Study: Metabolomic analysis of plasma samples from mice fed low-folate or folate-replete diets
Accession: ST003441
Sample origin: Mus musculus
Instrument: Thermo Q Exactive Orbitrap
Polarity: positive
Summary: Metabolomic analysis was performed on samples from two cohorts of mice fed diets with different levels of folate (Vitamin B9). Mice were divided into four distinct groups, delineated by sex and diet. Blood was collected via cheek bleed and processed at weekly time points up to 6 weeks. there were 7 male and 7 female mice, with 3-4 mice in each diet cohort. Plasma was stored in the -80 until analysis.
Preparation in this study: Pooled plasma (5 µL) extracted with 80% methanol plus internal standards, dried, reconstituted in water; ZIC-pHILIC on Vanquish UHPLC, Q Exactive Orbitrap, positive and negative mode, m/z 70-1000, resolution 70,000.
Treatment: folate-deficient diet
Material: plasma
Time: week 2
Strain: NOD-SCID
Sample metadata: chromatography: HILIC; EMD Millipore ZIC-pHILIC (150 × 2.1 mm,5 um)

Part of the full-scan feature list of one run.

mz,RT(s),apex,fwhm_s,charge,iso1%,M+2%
171.113,22,2.5e6,7,-,-,-
149.023,28,1.9e6,16,-,-,-
149.023,40,1.9e6,17,-,-,-
112.087,48,1.9e6,23,-,-,-
124.087,50,5.5e6,76,-,-,-
85.076,52,2.3e6,8,1,4,-
149.023,60,1.9e6,10,-,-,-
171.113,62,2.5e6,40,-,-,-
144.982,81,3.6e6,49,1,5,46
171.113,82,2.7e6,30,-,-,-
85.076,84,3.0e6,5,-,-,-
112.087,84,1.9e6,29,-,-,-
627.534,91,3.1e6,9,1,53,14
887.563,91,1.4e6,8,1,52,-
902.393,92,4.9e6,9,1,57,18
84.283,92,3.9e6,15,-,-,-
904.589,92,2.7e6,8,1,57,22
885.366,93,5.8e6,9,1,50,15
86.951,93,4.8e6,5,-,-,-
636.478,93,3.5e6,10,2,66,-
694.519,93,2.1e6,10,2,80,-
723.540,93,2.1e6,10,2,77,-
98.071,93,1.7e6,7,-,-,-
869.370,93,1.6e6,13,1,60,17
90.065,93,1.6e6,6,-,-,-
672.489,93,1.2e6,7,2,72,-
607.458,94,3.4e6,9,2,63,-
665.499,94,3.3e6,8,2,70,-
752.560,94,1.7e6,8,2,65,-
854.567,94,1.4e6,14,1,58,-
730.535,94,1.3e6,15,1,55,-
520.395,94,1.2e6,12,2,71,-
701.509,94,1.1e6,7,2,62,-
807.571,95,5.5e7,18,-,-,-
89.618,95,5.3e6,18,-,-,-
830.568,95,4.6e6,14,1,61,-
87.399,95,3.4e6,6,-,-,-
578.436,95,3.0e6,10,2,65,-
89.729,95,2.6e6,17,-,-,-
89.616,95,1.5e6,20,-,-,-
